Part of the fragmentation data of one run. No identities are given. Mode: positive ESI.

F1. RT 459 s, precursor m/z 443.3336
#m/z	relative abundance
147.1094	4
149.1349	5
150.1363	5
157.0996	11
159.0936	5
166.0818	7
173.0736	5
181.1021	4
193.1032	5
261.1774	5
291.1209	5
327.2529	5
335.2597	5
443.3334	100

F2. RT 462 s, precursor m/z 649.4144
#m/z	relative abundance
117.0894	4
157.1364	3
166.0870	3
289.1266	3
324.2108	3
331.2197	3
335.2517	9
347.1721	3
348.2874	3
349.2938	4
613.4142	5
620.3883	5
647.4534	4
649.4126	100

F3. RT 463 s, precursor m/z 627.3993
#m/z	relative abundance
157.1363	2
301.1403	5
303.1357	2
317.1782	2
331.2198	3
348.2888	2
361.1801	3
419.2220	3
494.3641	2
598.4027	8
598.8961	6
624.0334	3
624.3969	2
627.4000	100

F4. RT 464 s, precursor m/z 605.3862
#m/z	relative abundance
165.0913	7
201.0750	3
301.1391	3
317.1828	3
324.1998	3
331.2191	4
335.2553	3
433.2403	3
547.3482	3
547.6873	3
576.3866	4
576.8834	3
577.3788	3
605.3861	100

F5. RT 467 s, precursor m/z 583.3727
#m/z	relative abundance
86.0980	5
88.0533	6
113.0738	5
136.0577	4
146.0593	6
172.0917	5
174.0522	6
303.1551	5
328.2427	4
389.2179	6
554.3734	15
554.8702	10
555.3672	5
583.3745	100

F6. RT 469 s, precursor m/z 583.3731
#m/z	relative abundance
219.0365	3
223.1095	3
291.1989	4
301.1440	4
314.3817	4
331.1693	4
347.7423	4
359.1840	4
402.9376	4
525.3557	3
554.3707	10
554.8672	10
554.9360	3
583.3735	100

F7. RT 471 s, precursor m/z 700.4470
#m/z	relative abundance
215.1526	3
226.9532	4
234.1842	4
353.2355	3
373.2385	4
391.1913	3
416.2664	3
528.3307	3
644.0181	5
650.1132	3
671.4362	5
671.8234	3
698.8425	3
700.4451	100

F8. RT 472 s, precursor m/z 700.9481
#m/z	relative abundance
108.0874	5
163.0977	4
275.1170	3
313.2009	3
327.2292	5
373.2284	10
390.2612	4
390.8603	3
449.2404	3
644.0177	3
664.4304	4
671.4503	3
671.9443	4
700.9449	100

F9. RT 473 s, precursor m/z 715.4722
#m/z	relative abundance
117.0914	4
133.0828	3
152.0692	5
158.9657	3
175.1312	5
302.1347	4
306.2806	4
374.2297	4
378.3353	6
578.7700	4
654.7386	3
711.9411	4
712.4433	8
715.4690	100

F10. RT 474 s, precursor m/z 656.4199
#m/z	relative abundance
108.0855	2
117.0889	3
146.1031	2
147.0634	2
331.2023	2
361.1832	3
373.2305	2
419.2290	3
477.2535	2
622.4244	2
627.4185	4
627.9098	6
628.4152	2
656.4193	100

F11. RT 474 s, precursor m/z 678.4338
#m/z	relative abundance
97.0646	2
115.0759	2
319.1863	2
331.2277	2
331.8611	2
347.1697	2
351.2486	6
378.3249	2
463.2578	2
490.6843	2
649.4324	5
649.9325	2
650.4337	2
678.4327	100

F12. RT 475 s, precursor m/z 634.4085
#m/z	relative abundance
108.0826	4
115.0503	3
115.0737	4
196.0925	3
302.8849	3
317.1563	4
335.2144	3
376.2265	3
433.2468	3
576.7170	4
598.9028	6
605.3987	3
605.9067	5
634.4060	100

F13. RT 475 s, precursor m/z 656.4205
#m/z	relative abundance
87.0425	2
99.0797	3
103.0394	2
107.0737	2
115.0774	3
174.1501	2
331.2104	2
351.2501	2
593.3506	2
627.4131	8
627.5187	2
627.9196	5
628.4161	4
656.4197	100

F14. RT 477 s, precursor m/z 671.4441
#m/z	relative abundance
153.0366	8
161.2093	8
259.1074	9
279.1841	10
313.1947	15
337.1440	9
373.2255	10
378.1277	9
399.2466	8
451.2061	9
635.4415	12
640.3770	10
667.4217	12
671.4418	100

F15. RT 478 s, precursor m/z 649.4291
#m/z	relative abundance
135.1201	7
146.1079	7
304.0277	7
321.2033	6
321.2496	6
331.2096	11
338.1924	6
339.2151	6
357.2331	7
358.1617	6
398.8694	6
419.2503	6
584.7538	6
649.4343	100

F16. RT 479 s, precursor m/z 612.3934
#m/z	relative abundance
99.0786	4
222.9062	4
231.1352	4
301.1320	4
313.1897	4
331.1698	5
519.3221	4
552.3552	5
553.0266	4
563.3419	5
583.3819	11
584.8937	5
587.3719	4
612.3932	100

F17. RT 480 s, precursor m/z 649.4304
#m/z	relative abundance
87.0431	17
117.0915	15
131.0686	20
182.0851	16
246.1131	15
299.2150	14
497.8175	14
585.7109	15
591.3818	26
591.7319	24
612.3908	16
636.7650	15
647.4418	25
649.4369	100

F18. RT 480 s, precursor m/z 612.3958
#m/z	relative abundance
117.0922	6
175.1391	5
175.1644	4
296.8609	4
361.2184	4
447.2596	5
516.3509	4
545.8697	4
551.7329	4
552.0215	4
583.3919	28
583.9057	6
584.8861	4
612.3959	100

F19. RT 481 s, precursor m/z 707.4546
#m/z	relative abundance
89.0579	11
108.0849	14
133.0897	11
141.0535	11
157.1214	11
210.0973	12
217.0815	12
484.3072	13
527.1846	14
651.7667	12
671.4431	21
671.9331	23
672.4516	18
707.4558	100

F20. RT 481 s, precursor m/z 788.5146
#m/z	relative abundance
81.0713	4
117.0911	5
173.1208	4
215.1089	4
300.8922	4
448.8028	4
475.1896	5
483.3758	4
699.4680	5
700.4857	4
785.0000	5
785.4935	4
785.9982	5
788.5174	100

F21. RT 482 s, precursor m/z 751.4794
#m/z	relative abundance
108.0852	4
129.0546	4
175.1355	7
207.1484	5
233.1762	6
261.2143	4
320.1285	4
435.2178	4
609.1110	5
719.4725	5
722.4753	11
722.5578	4
723.9960	5
751.4788	100

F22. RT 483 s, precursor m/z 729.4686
#m/z	relative abundance
108.0862	5
117.0902	3
233.1767	3
416.9401	3
446.8676	3
577.3461	3
641.3387	3
681.7376	3
694.4980	3
700.4718	4
700.9832	4
701.4649	5
720.4219	3
729.4664	100

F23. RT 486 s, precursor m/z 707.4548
#m/z	relative abundance
176.1399	2
289.1257	2
346.2015	2
347.1618	2
389.2420	2
405.2755	2
463.2513	2
521.2800	2
678.4463	6
678.9593	3
679.4655	2
704.4314	3
704.7874	2
707.4555	100

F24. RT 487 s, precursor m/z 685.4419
#m/z	relative abundance
78.9940	2
108.0843	3
117.0912	4
147.0638	2
157.1245	2
175.1352	3
361.1802	2
419.2276	2
630.0806	2
656.4360	4
656.9438	2
657.4272	2
677.9685	2
685.4408	100

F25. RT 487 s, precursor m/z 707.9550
#m/z	relative abundance
317.2040	3
319.1659	3
389.2487	4
407.2608	3
435.2484	5
579.3243	3
667.4360	3
670.4356	3
671.9477	4
678.4540	7
678.9536	3
679.4637	5
705.4750	3
707.9551	100

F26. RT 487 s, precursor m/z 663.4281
#m/z	relative abundance
87.0427	2
117.0926	2
157.1262	2
186.1247	2
259.1074	2
325.2113	3
337.2751	2
351.2801	2
447.2854	2
623.4315	2
634.4231	3
634.9203	3
635.4158	2
663.4280	100

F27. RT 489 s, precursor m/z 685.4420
#m/z	relative abundance
158.9682	2
173.0971	2
175.1335	2
223.0857	2
234.1857	2
361.1833	3
371.2400	2
379.2381	2
505.3438	2
656.4326	5
656.9318	2
657.4347	2
683.0701	2
685.4403	100

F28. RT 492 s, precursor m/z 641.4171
#m/z	relative abundance
79.0665	5
87.0423	4
117.0937	4
240.9277	4
327.2221	4
390.2263	5
447.2501	7
581.7169	8
586.0480	6
594.3208	4
605.3925	5
612.4148	20
613.4156	5
641.4158	100

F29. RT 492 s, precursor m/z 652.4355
#m/z	relative abundance
103.0407	45
117.0930	50
135.1062	47
313.2019	100
325.2150	49
331.2097	51
359.1558	46
375.2221	54
433.2374	44
491.2796	63
611.3058	46
619.3999	49
649.4058	68
650.3804	47

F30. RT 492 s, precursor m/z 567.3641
#m/z	relative abundance
93.0776	20
131.0678	21
131.1452	19
226.9527	31
263.1906	19
278.9019	25
322.9230	18
323.1088	19
368.8728	19
389.2488	32
447.3004	22
505.3370	21
508.3359	18
567.3601	100

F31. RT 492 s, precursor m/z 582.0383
#m/z	relative abundance
191.0616	18
193.0121	22
203.1082	18
296.0769	19
309.2285	17
326.2466	19
403.2488	19
506.3344	16
519.3059	19
550.8178	23
579.3442	45
579.6943	19
580.3643	34
582.0321	100

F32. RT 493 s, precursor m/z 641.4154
#m/z	relative abundance
97.0667	3
175.1297	3
327.2315	4
389.2162	4
389.2587	3
558.2710	3
581.3801	3
581.7109	8
586.3870	3
603.4054	3
612.4021	14
612.9203	8
639.4144	4
641.4147	100

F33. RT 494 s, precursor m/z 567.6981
#m/z	relative abundance
95.0888	27
117.0970	27
274.9226	25
285.1518	25
337.1979	27
362.2067	26
390.2538	29
400.8456	28
450.5229	25
461.2871	26
513.0021	35
542.6930	27
565.3426	28
567.6984	100

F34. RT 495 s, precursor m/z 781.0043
#m/z	relative abundance
99.0835	5
115.0764	4
117.0916	7
133.0901	9
327.2300	6
373.2387	9
551.2979	5
560.7915	4
621.4175	10
737.5117	4
751.5005	6
752.0210	5
752.4957	4
781.0040	100

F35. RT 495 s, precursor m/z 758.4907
#m/z	relative abundance
108.0861	5
115.0718	3
117.0972	2
175.1347	3
233.1734	5
297.1660	3
371.2379	3
440.2569	2
538.7453	2
644.0101	3
729.4854	4
729.9933	5
755.4503	2
758.4882	100

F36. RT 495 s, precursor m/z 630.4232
#m/z	relative abundance
117.0585	71
157.1265	48
313.1683	55
320.8511	49
331.1745	100
383.8321	49
389.2181	59
447.2932	63
448.2637	92
505.2966	66
563.3345	85
565.3445	48
572.0232	49
628.7266	54

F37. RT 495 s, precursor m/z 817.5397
#m/z	relative abundance
97.0667	6
100.0865	6
157.1315	5
177.1115	5
197.0154	5
278.9022	6
345.1749	5
347.1719	6
438.7816	6
624.7089	5
657.8157	6
728.5008	5
741.4796	5
817.5399	100

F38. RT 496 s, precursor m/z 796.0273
#m/z	relative abundance
108.0842	5
117.0898	8
137.1113	6
186.1252	5
270.7130	5
274.1157	5
289.2112	4
391.0082	5
544.7790	4
758.4750	6
792.5012	6
793.0125	5
794.4990	5
796.0255	100

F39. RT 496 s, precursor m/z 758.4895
#m/z	relative abundance
87.0432	2
117.0903	3
158.9633	2
449.2398	2
500.3050	2
565.3109	3
623.4175	2
682.4094	2
729.4850	3
730.0065	2
730.9992	2
737.9110	2
755.4604	3
758.4870	100

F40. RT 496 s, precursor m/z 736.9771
#m/z	relative abundance
101.0793	2
108.0865	2
115.0721	2
121.0875	2
133.0829	2
149.1297	2
175.1351	3
181.1289	2
389.2442	3
447.2859	2
694.0792	2
707.4814	5
707.9755	3
736.9777	100

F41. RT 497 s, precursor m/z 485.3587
#m/z	relative abundance
103.0356	13
118.9705	14
146.1081	11
147.1144	12
158.9608	19
239.0541	11
268.8748	12
351.2558	15
370.8305	12
399.2908	10
407.0625	11
420.8291	11
483.3788	14
485.3596	100

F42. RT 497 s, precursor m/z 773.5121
#m/z	relative abundance
87.0432	3
157.1090	3
193.1448	3
215.1469	3
226.9524	4
244.1580	4
289.1503	3
736.9871	4
737.1822	3
737.4869	3
743.3157	3
769.9837	4
770.4819	8
773.5120	100

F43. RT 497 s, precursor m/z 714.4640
#m/z	relative abundance
115.0739	3
117.0899	2
175.1315	2
233.1760	2
240.9173	2
303.1379	2
331.2172	2
593.3610	2
651.3911	2
678.4354	2
685.4506	5
685.9564	3
711.4396	2
714.4628	100

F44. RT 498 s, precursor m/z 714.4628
#m/z	relative abundance
87.0414	1
108.0876	2
115.0741	3
117.0907	2
331.1701	2
331.2048	2
419.2652	1
447.3013	1
653.7529	2
678.4622	2
685.4644	2
685.9626	2
686.4525	2
714.4620	100

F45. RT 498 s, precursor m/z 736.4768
#m/z	relative abundance
79.0648	2
103.0394	3
117.0932	3
186.1257	2
347.1656	2
355.2336	2
371.2899	2
447.2948	2
505.3331	2
579.3287	2
707.4722	4
707.9796	2
729.6234	2
736.4759	100

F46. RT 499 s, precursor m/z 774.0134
#m/z	relative abundance
108.0858	6
117.0885	5
142.9344	5
147.8747	5
173.1051	5
175.1288	10
255.1565	5
263.1779	5
340.1697	5
736.4764	11
736.9653	8
737.4745	8
772.4824	13
774.0110	100

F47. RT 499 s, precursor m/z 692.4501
#m/z	relative abundance
103.0368	2
108.0835	2
291.2126	2
317.1553	2
375.1956	2
433.2421	2
483.9879	2
503.2483	2
549.3095	2
656.4235	2
663.4455	4
663.9522	4
664.4570	2
692.4480	100

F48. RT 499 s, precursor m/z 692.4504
#m/z	relative abundance
103.0362	2
117.0903	3
137.1133	2
175.1341	1
233.1808	2
331.2062	2
387.1807	1
433.2356	2
491.2720	1
549.3099	1
663.4396	2
663.9520	2
664.4509	2
692.4477	100

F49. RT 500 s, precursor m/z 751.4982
#m/z	relative abundance
151.0854	3
389.2389	4
536.7764	3
566.8473	4
612.9056	3
709.4507	3
714.4633	6
714.9683	3
715.4668	4
721.9699	3
737.0684	3
747.9643	3
748.4708	4
751.4977	100

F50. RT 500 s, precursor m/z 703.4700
#m/z	relative abundance
103.0388	59
115.0781	76
117.0883	64
144.0765	71
158.9637	62
205.1098	59
233.1762	100
535.3076	60
651.3857	93
659.2862	86
660.2982	55
700.4296	87
700.9384	87
701.4540	63

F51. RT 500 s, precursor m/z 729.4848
#m/z	relative abundance
79.0665	4
233.1689	6
315.1929	4
362.2443	3
650.5339	3
668.7686	4
681.4382	5
692.4522	5
692.9553	5
725.4459	3
726.4492	4
726.9584	5
727.4647	3
729.4851	100

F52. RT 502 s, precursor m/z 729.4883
#m/z	relative abundance
97.0650	3
108.0865	3
117.0884	3
133.0833	3
186.1321	3
359.1571	3
371.2221	4
427.1594	3
668.7653	3
692.0767	3
692.4661	3
692.9537	4
693.4559	4
729.4864	100

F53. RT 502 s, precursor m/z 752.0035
#m/z	relative abundance
97.0630	8
108.0843	12
327.1622	9
330.2025	7
363.1541	10
366.1264	7
622.4170	7
656.9048	7
714.4575	8
749.4904	14
749.9767	7
750.3655	8
750.4816	18
751.9991	100

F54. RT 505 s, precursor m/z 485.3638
#m/z	relative abundance
197.0031	5
209.9177	5
229.1020	5
247.2052	5
255.2366	6
303.2167	6
313.2084	6
320.3200	8
388.2765	5
435.3566	6
467.5201	6
482.4279	5
483.3093	12
485.3635	100

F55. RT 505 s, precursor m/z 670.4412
#m/z	relative abundance
117.0924	2
343.2148	3
389.2554	3
445.2733	2
505.2959	2
610.4078	3
612.4127	2
641.4439	6
641.9358	4
642.4435	3
642.9395	4
667.4069	2
668.4065	2
670.4425	100

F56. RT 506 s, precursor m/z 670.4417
#m/z	relative abundance
87.0428	3
117.0903	2
331.1683	3
389.2171	2
447.2617	4
610.0815	5
615.3874	2
641.4404	6
641.9436	3
642.4359	4
642.9510	2
643.9394	2
668.4115	4
670.4422	100

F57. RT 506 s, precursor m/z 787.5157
#m/z	relative abundance
115.0790	4
117.0914	5
145.0563	2
175.1349	4
292.2200	3
305.1546	2
308.9062	3
317.2424	2
331.2162	3
392.2054	2
623.3550	2
708.2870	2
758.5176	5
787.5153	100

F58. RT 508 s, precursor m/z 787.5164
#m/z	relative abundance
103.0382	4
115.0720	3
117.0933	6
175.1341	7
234.1907	3
447.2866	3
485.4402	3
623.4053	3
653.4221	3
681.4093	3
754.4788	4
758.5073	4
759.0101	4
787.5153	100

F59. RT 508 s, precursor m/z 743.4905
#m/z	relative abundance
99.0794	3
108.0883	2
115.0743	3
117.0915	3
147.1115	2
157.1226	2
301.2083	3
310.1720	2
331.2087	2
419.2277	3
477.2637	2
535.3124	2
714.4934	3
743.4876	100

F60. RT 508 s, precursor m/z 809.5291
#m/z	relative abundance
157.1038	8
159.1500	6
204.1566	8
217.9979	7
377.1935	7
519.3170	7
614.8546	6
712.4670	6
755.4730	7
762.1264	8
807.0192	7
807.5106	8
807.5702	8
809.5266	100

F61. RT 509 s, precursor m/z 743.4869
#m/z	relative abundance
108.0870	4
115.0778	3
117.0910	2
118.0968	2
175.1360	2
327.2243	2
331.2069	2
361.1863	2
419.2172	2
683.7847	2
714.4745	5
714.5199	2
714.9912	4
743.4874	100

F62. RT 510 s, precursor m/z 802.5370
#m/z	relative abundance
108.0868	4
175.1328	3
226.9489	4
244.1664	3
270.1328	4
271.7690	4
319.1460	4
447.2928	4
545.8266	4
653.4136	4
766.0034	4
799.4954	6
800.5319	4
802.5363	100

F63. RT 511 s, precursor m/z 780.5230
#m/z	relative abundance
160.0583	3
186.1263	3
233.1752	6
234.1742	3
261.1313	3
327.2156	3
389.2497	3
493.3025	4
727.4679	3
734.8641	3
758.1488	3
776.9816	3
777.5365	3
780.5215	100

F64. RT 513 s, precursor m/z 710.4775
#m/z	relative abundance
103.0409	67
115.0760	48
117.0906	75
175.1359	61
375.1983	63
433.2445	100
491.2865	75
549.3243	77
550.3290	55
607.3688	78
641.4286	64
654.0965	57
665.4110	47
707.4640	56

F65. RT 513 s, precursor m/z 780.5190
#m/z	relative abundance
111.9099	4
117.0910	4
193.1155	3
235.1542	3
274.8532	4
287.1221	5
306.2852	4
411.1515	3
429.2806	3
435.2792	4
599.3475	3
611.9302	3
778.5239	4
780.5201	100

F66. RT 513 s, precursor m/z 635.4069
#m/z	relative abundance
127.0412	12
158.9651	16
233.1776	12
263.1649	13
273.1758	15
293.1221	13
447.2916	16
523.4982	12
563.3938	16
569.3381	14
576.0402	21
632.8686	13
633.4172	15
635.4022	100

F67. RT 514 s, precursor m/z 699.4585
#m/z	relative abundance
115.0742	6
117.0959	4
157.1289	4
188.1028	3
226.9521	5
317.1759	3
389.2132	3
419.2488	4
477.2741	4
606.0561	3
639.4227	5
640.0850	7
670.4472	8
699.4576	100

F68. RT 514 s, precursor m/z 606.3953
#m/z	relative abundance
108.0841	13
165.0918	8
299.2426	8
327.2243	10
389.2344	11
409.7620	12
411.2240	9
437.2440	9
440.2457	12
447.2789	11
505.3151	11
521.3309	9
603.3876	10
606.3896	100

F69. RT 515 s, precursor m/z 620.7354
#m/z	relative abundance
289.9450	14
331.9528	20
351.9633	18
353.9563	13
393.9674	45
415.9724	20
455.9889	18
457.9819	12
475.9903	27
477.9874	47
540.0057	100
541.0054	26
558.0184	36
620.7300	36

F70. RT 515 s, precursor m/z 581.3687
#m/z	relative abundance
117.0893	25
173.0815	29
215.1468	22
240.9110	24
262.9005	23
349.1859	22
389.2524	24
395.2451	29
396.7325	31
440.7615	23
447.2852	33
562.3834	26
579.3513	31
581.3654	100

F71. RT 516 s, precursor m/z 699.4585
#m/z	relative abundance
117.0904	4
331.1719	2
361.2201	2
389.2193	2
447.2545	2
505.2906	2
639.4318	3
639.7482	4
644.0934	2
649.4087	2
670.4545	6
670.9588	4
697.3769	3
699.4570	100

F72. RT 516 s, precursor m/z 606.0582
#m/z	relative abundance
117.0913	13
146.0600	9
293.2310	9
329.2121	9
371.2436	20
389.2440	15
404.2395	10
437.2584	11
447.2962	9
490.7462	9
603.6893	10
604.4094	11
604.4618	10
606.0557	100

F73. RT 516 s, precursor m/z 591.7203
#m/z	relative abundance
95.0868	7
117.0892	9
233.1738	8
259.1489	7
330.1578	7
380.2454	7
389.2503	12
440.2621	9
447.2935	11
477.2789	7
547.3380	7
553.3167	10
589.3810	8
591.7148	100

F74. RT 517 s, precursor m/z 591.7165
#m/z	relative abundance
175.1280	6
232.1279	7
274.1650	7
313.1916	7
390.2027	7
447.2915	14
507.3149	11
557.0269	6
585.3672	9
586.1976	7
589.0222	10
589.3763	10
589.4207	10
591.7203	100

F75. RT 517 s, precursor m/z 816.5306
#m/z	relative abundance
87.0451	4
103.0392	6
117.0889	3
137.1056	3
163.1054	4
175.1330	5
233.1709	3
344.7130	4
391.1882	3
437.2795	3
505.3646	3
623.3564	3
787.5472	5
816.5303	100

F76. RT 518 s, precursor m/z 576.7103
#m/z	relative abundance
117.0886	15
133.0863	11
135.0856	12
155.1046	12
177.1221	12
300.8923	11
363.1622	11
371.1637	12
447.2878	15
512.3017	16
523.3010	14
573.3742	12
574.0079	14
576.7079	100

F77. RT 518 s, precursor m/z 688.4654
#m/z	relative abundance
175.1361	47
233.1393	47
389.2188	89
390.2316	47
447.2584	81
505.3039	73
506.2922	50
621.3768	50
622.3881	54
677.4514	45
679.4265	100
684.7710	65
684.9541	57
686.3860	50

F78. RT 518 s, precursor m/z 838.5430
#m/z	relative abundance
108.0875	6
115.0763	5
118.1048	5
175.1325	5
186.1286	5
215.1410	5
226.9500	7
244.1650	5
262.1952	6
306.2053	5
795.5452	5
805.4986	5
805.6022	5
838.5415	100

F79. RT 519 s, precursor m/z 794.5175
#m/z	relative abundance
103.0416	3
117.0916	5
153.1033	2
157.1250	2
175.1331	2
255.1572	2
389.2513	3
405.2089	2
463.2656	2
607.3958	2
638.3654	2
766.0455	2
791.3863	2
794.5192	100

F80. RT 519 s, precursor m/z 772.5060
#m/z	relative abundance
103.0399	2
108.0833	3
117.0900	2
165.0793	2
175.1358	3
233.1756	2
361.1870	2
389.2498	2
448.2913	2
743.4890	2
743.9969	2
744.0300	2
744.9968	2
772.5062	100

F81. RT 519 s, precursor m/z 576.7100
#m/z	relative abundance
301.1489	13
313.2029	21
327.2296	12
338.6893	12
350.1901	11
362.1843	14
373.2312	12
389.2622	16
490.8263	11
505.3394	13
553.8649	13
573.4037	12
574.3396	11
576.7072	100

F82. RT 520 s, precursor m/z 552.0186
#m/z	relative abundance
203.9452	71
206.1371	84
215.1529	67
255.1574	70
275.1485	69
319.1736	69
331.2133	73
373.1813	73
386.8486	69
421.2491	100
447.2790	73
449.3131	77
461.2790	78
497.2908	86

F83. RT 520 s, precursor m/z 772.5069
#m/z	relative abundance
87.0448	2
99.0789	2
103.0390	2
115.0788	2
158.9612	2
175.1324	2
186.1277	2
303.1400	2
331.2208	3
361.2301	2
419.2243	2
743.5121	3
744.0074	3
772.5074	100

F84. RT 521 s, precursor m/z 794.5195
#m/z	relative abundance
103.0558	3
108.0839	3
117.0907	5
175.1323	4
347.1638	3
389.2510	4
405.2182	3
447.2942	3
521.3006	3
579.3535	3
757.5197	3
766.0151	2
792.8445	3
794.5184	100

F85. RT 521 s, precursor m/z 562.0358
#m/z	relative abundance
108.0864	29
164.9237	24
175.1395	37
221.1340	43
313.1989	26
339.3388	24
363.2069	27
389.2549	31
390.2586	24
418.3875	25
421.2672	26
447.2878	32
512.3188	26
562.0356	100

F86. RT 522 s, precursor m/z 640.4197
#m/z	relative abundance
79.0527	7
117.0932	12
186.1320	12
389.2465	7
389.2600	7
483.3034	7
581.3912	11
597.3461	8
615.7233	7
619.6284	7
635.4244	7
637.3926	9
637.7189	9
640.4160	100

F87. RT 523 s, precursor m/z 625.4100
#m/z	relative abundance
373.9746	4
413.9793	6
456.9857	4
475.9949	5
477.9879	9
478.9832	4
495.9952	5
540.0060	23
541.0142	6
558.0193	8
622.0311	100
623.0327	43
623.3792	4
625.4067	25

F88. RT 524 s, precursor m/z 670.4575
#m/z	relative abundance
117.0921	2
175.1378	1
186.1212	1
233.1817	1
255.1649	1
371.2407	1
389.2528	2
610.4070	1
610.7484	2
625.3953	1
667.4073	2
668.4105	1
668.7352	1
670.4585	100

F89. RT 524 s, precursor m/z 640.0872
#m/z	relative abundance
87.0492	8
373.2403	9
462.2797	7
462.7594	12
469.3125	9
491.2794	7
505.3398	7
580.7087	7
580.7393	7
581.0629	7
633.6326	8
636.6637	7
637.0834	7
640.0858	100

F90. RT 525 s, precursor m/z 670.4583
#m/z	relative abundance
108.0846	1
319.1740	1
331.2131	1
389.2541	2
438.2715	1
505.3329	2
561.3634	1
563.4476	1
579.0316	1
610.0864	2
614.7546	1
625.7372	2
668.7714	1
670.4583	100

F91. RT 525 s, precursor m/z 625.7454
#m/z	relative abundance
292.9275	8
331.9506	7
394.9698	8
413.9772	8
540.0069	10
541.0094	12
542.0167	7
559.0225	6
611.3572	6
622.0323	44
623.0333	100
623.3855	10
624.0336	25
625.7440	72

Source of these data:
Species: Mus musculus
Mass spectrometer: maXis
Sample: method: C18 reverse phase, positive ESI LC-MS/MS; treatment: GOS in drinking water; treatment stage: Treatment; time: day of treatment: d3; material: feces
Accession: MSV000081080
